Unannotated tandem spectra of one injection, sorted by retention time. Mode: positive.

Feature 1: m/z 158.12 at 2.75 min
mz,intensity
69.071,2
98.078,6
112.076,2
112.094,2
126.093,100
140.071,7
158.119,30

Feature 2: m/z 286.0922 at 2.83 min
mz,intensity
85.029,5
96.045,3
112.040,6
139.040,3
154.050,15
155.058,7
166.051,42
180.066,16
204.066,4
209.070,2
222.077,3
232.061,10
250.072,19
268.082,83
269.086,5
286.094,100

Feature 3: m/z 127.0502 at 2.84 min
mz,intensity
81.046,30
81.071,3
95.061,16
109.040,100
109.077,6
110.044,3
127.051,42

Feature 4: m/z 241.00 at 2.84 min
mz,intensity
60.046,3
89.061,3
103.076,3
161.048,4
177.091,3
181.061,4
209.061,15
213.993,100
223.110,3
223.181,5
223.978,59
232.004,64

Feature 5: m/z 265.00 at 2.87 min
mz,intensity
223.978,46
237.994,2
241.988,100
256.004,36

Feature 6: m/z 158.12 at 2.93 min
mz,intensity
72.046,3
84.045,3
98.079,6
102.092,3
112.094,3
126.093,100
140.071,7
158.119,32

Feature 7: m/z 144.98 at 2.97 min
mz,intensity
62.930,11
84.082,3
103.956,6
117.103,3
121.967,100
144.983,4

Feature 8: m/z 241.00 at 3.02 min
mz,intensity
89.061,5
103.076,5
105.034,3
113.036,2
184.054,2
205.121,3
209.061,18
213.993,100
223.182,4
223.978,59
232.004,81

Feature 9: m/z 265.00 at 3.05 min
mz,intensity
196.966,2
223.978,43
241.988,100
256.004,32

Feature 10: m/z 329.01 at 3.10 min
mz,intensity
98.985,100
103.040,15
133.086,4
136.062,6
147.066,3
174.993,35
176.990,17
235.118,4
251.001,7
252.998,13
311.171,10
329.006,3

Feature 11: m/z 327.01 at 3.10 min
mz,intensity
98.985,100
103.040,9
133.087,3
173.061,11
174.993,64
251.001,28
311.171,10
327.009,5

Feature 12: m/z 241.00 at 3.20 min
mz,intensity
103.076,4
147.066,3
195.124,3
200.092,18
209.061,11
213.993,100
223.113,3
223.181,12
223.978,59
232.004,75

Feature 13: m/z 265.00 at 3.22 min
mz,intensity
223.978,48
237.993,2
241.988,100
256.004,34

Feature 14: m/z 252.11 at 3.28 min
mz,intensity
59.050,2
136.062,24
223.977,42
224.980,2
241.988,100
242.991,5
252.108,4

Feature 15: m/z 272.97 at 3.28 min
mz,intensity
54.048,2
58.066,21
75.941,2
84.082,3
123.117,12
129.171,2
140.145,2
148.076,2
272.971,100

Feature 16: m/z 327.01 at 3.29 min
mz,intensity
98.985,100
173.061,7
174.993,48
251.001,22
311.171,3
327.010,4

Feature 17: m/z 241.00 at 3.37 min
mz,intensity
89.060,4
103.076,3
109.055,3
171.880,3
193.061,4
195.124,4
196.966,3
200.093,18
209.061,16
213.993,100
223.978,65
224.811,3
232.004,68

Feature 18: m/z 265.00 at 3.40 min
mz,intensity
196.966,2
223.978,43
241.988,100
256.004,34

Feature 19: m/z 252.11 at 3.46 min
mz,intensity
59.050,2
98.985,2
117.055,5
136.062,51
150.056,2
223.978,44
224.980,2
241.988,100
242.991,5
252.110,9

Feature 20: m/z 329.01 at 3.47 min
mz,intensity
98.985,100
174.993,32
176.990,18
177.055,5
201.077,3
251.001,7
252.998,13

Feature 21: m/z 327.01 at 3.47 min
mz,intensity
98.985,100
173.061,3
174.993,56
251.001,22
261.009,7
309.011,11

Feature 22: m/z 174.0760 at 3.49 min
mz,intensity
60.045,11
72.045,3
82.066,3
86.061,2
88.022,2
110.061,4
111.044,12
113.061,4
114.056,23
114.092,34
115.095,2
128.071,51
129.056,2
130.033,3
138.056,24
142.062,3
145.065,17
146.073,4
156.066,100
156.102,12
157.069,2
174.078,36

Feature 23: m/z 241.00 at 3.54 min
mz,intensity
89.060,4
103.076,3
197.832,3
200.093,7
209.060,12
213.993,100
223.978,48
224.092,3
232.004,67

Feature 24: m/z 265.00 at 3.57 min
mz,intensity
223.978,40
241.988,100
256.004,33

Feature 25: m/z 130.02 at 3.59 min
mz,intensity
57.071,3
69.993,14
74.097,5
84.045,4
87.020,100
88.077,2

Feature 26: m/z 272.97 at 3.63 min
mz,intensity
58.066,24
59.030,2
93.916,2
123.118,12
124.121,2
127.982,2
129.997,2
134.870,2
144.045,14
181.149,2
256.134,2
272.971,100

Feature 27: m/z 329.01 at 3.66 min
mz,intensity
98.985,100
174.993,37
176.990,18
177.055,9
182.970,3
251.001,7
252.998,14

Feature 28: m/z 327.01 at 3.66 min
mz,intensity
98.985,100
174.993,69
251.001,28
309.012,4
327.008,4

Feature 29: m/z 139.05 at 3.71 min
mz,intensity
93.046,2
113.046,2
121.040,100
122.044,5
139.051,11

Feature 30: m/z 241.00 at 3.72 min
mz,intensity
58.972,3
59.005,3
89.061,3
103.041,4
113.982,3
139.076,3
195.123,7
200.092,5
209.061,7
213.993,100
223.978,56
232.004,68

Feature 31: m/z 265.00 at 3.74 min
mz,intensity
196.966,2
223.978,48
237.994,2
241.988,100
256.004,33

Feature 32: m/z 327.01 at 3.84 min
mz,intensity
98.985,100
174.993,52
251.001,23
327.008,4

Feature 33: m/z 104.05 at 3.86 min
mz,intensity
58.066,2
61.041,100
104.046,11

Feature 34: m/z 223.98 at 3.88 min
mz,intensity
59.050,6
75.030,6
103.040,46
119.072,6
149.024,100
150.027,9
162.056,8
177.055,50
178.087,8

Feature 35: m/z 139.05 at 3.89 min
mz,intensity
93.046,2
113.047,4
121.040,100
122.044,5
139.051,10

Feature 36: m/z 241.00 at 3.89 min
mz,intensity
52.967,3
70.962,3
73.949,3
74.061,4
103.040,4
103.076,5
144.819,3
195.123,8
205.054,3
209.060,8
213.993,100
223.978,58
232.004,77

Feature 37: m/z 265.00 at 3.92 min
mz,intensity
223.978,43
241.988,100
256.004,33

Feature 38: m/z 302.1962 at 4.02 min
mz,intensity
102.092,13
123.118,3
145.050,1
162.077,5
184.171,1
202.108,17
203.112,1
257.130,1
302.197,100

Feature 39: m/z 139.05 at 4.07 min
mz,intensity
93.046,2
113.047,5
121.040,100
122.044,5
139.050,9

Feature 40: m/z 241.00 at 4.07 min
mz,intensity
65.089,4
103.041,4
103.076,6
127.039,4
133.087,4
150.056,5
171.113,6
195.124,14
209.061,16
213.993,100
223.978,58
232.004,81

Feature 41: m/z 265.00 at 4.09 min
mz,intensity
223.977,42
237.992,2
241.988,100
256.004,33

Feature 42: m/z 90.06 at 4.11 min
mz,intensity
65.040,3
71.069,7
72.045,100
72.082,27
73.049,3

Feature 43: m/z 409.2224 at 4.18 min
mz,intensity
129.055,11
145.102,10
159.077,27
159.117,10
175.149,9
177.091,6
185.133,10
201.128,14
203.145,6
219.103,16
257.117,6
309.185,16
311.164,6
327.195,15
337.181,36
345.206,9
355.191,93
356.193,9
373.202,83
374.205,12
391.213,64
409.225,100

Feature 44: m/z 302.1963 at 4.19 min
mz,intensity
85.066,1
102.092,10
123.117,3
145.050,1
162.076,6
202.108,19
203.112,1
246.134,1
302.197,100

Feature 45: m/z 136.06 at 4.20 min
mz,intensity
59.050,1
73.066,1
136.062,100

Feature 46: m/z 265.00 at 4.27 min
mz,intensity
223.977,43
241.988,100
256.004,31

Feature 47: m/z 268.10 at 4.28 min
mz,intensity
98.985,4
136.062,100
141.114,3
223.977,3
236.079,3
241.989,5
250.989,32

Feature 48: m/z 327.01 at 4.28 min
mz,intensity
98.985,100
173.060,26
174.064,7
174.993,72
251.001,29
327.010,3

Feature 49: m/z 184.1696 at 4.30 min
mz,intensity
102.092,100
103.095,3
184.170,36

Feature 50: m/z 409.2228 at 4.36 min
mz,intensity
119.086,5
129.055,5
145.102,6
171.066,5
175.149,12
185.134,6
201.128,14
203.145,5
207.102,5
219.102,22
227.143,5
309.185,19
311.165,7
319.170,5
327.195,12
337.181,36
355.192,90
356.194,14
373.202,92
374.206,5
391.213,70
409.224,100

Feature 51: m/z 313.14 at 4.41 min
mz,intensity
91.055,100
92.059,4
103.040,5
149.024,66
180.089,6
205.087,6
272.970,17
297.156,11

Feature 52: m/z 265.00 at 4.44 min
mz,intensity
223.978,44
237.995,3
241.988,100
247.108,3
256.004,34

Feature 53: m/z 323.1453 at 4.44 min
mz,intensity
97.029,11
102.092,3
127.040,3
144.066,26
156.066,8
161.092,3
222.077,25
239.103,39
240.087,4
251.104,2
252.088,8
270.098,18
280.175,2
287.125,100
305.136,55
323.146,49

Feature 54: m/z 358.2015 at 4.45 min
mz,intensity
135.081,2
161.096,16
173.096,3
191.107,100
192.111,6
358.202,40

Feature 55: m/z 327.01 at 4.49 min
mz,intensity
98.985,100
173.060,31
174.064,9
174.993,52
251.001,20

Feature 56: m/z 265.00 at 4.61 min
mz,intensity
100.077,2
128.071,5
196.966,2
223.978,45
237.994,2
241.988,100
256.004,33

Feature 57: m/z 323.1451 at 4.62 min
mz,intensity
81.034,2
97.029,11
128.072,3
144.066,25
156.066,4
161.093,5
162.077,2
171.077,2
194.082,2
206.082,2
222.077,24
239.104,37
240.086,5
240.108,3
251.104,4
252.087,8
270.098,18
287.125,100
288.133,6
305.135,55
306.141,4
323.146,43

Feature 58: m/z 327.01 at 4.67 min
mz,intensity
98.985,100
173.060,32
174.064,6
174.993,57
251.001,24
327.008,3

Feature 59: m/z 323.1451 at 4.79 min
mz,intensity
97.029,11
128.071,2
144.066,28
156.066,5
161.092,5
171.077,3
192.066,2
194.081,2
206.082,3
222.077,26
223.080,2
239.103,43
240.087,5
251.103,5
252.087,10
269.115,3
270.098,19
287.125,100
288.127,5
305.135,60
306.138,5
323.146,47

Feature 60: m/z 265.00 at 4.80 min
mz,intensity
100.076,3
128.071,24
129.075,3
223.977,42
241.988,100
256.004,32

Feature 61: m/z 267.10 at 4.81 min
mz,intensity
98.985,3
136.062,13
223.978,1
241.988,1
249.089,1
250.989,9
267.098,100

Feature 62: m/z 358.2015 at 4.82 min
mz,intensity
135.081,4
161.097,14
191.107,100
192.111,6
358.202,45

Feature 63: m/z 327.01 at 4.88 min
mz,intensity
98.985,100
173.060,12
174.993,51
251.001,21
327.009,4

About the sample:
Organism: Avena barbata
Mass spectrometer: Q Exactive
Preparation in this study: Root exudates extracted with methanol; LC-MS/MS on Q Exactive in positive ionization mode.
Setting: hydroponic culture
Method: positive mode, MS/MS, Q Exactive
Extract: methanol
Material: root exudate
Time: 12 weeks
Study: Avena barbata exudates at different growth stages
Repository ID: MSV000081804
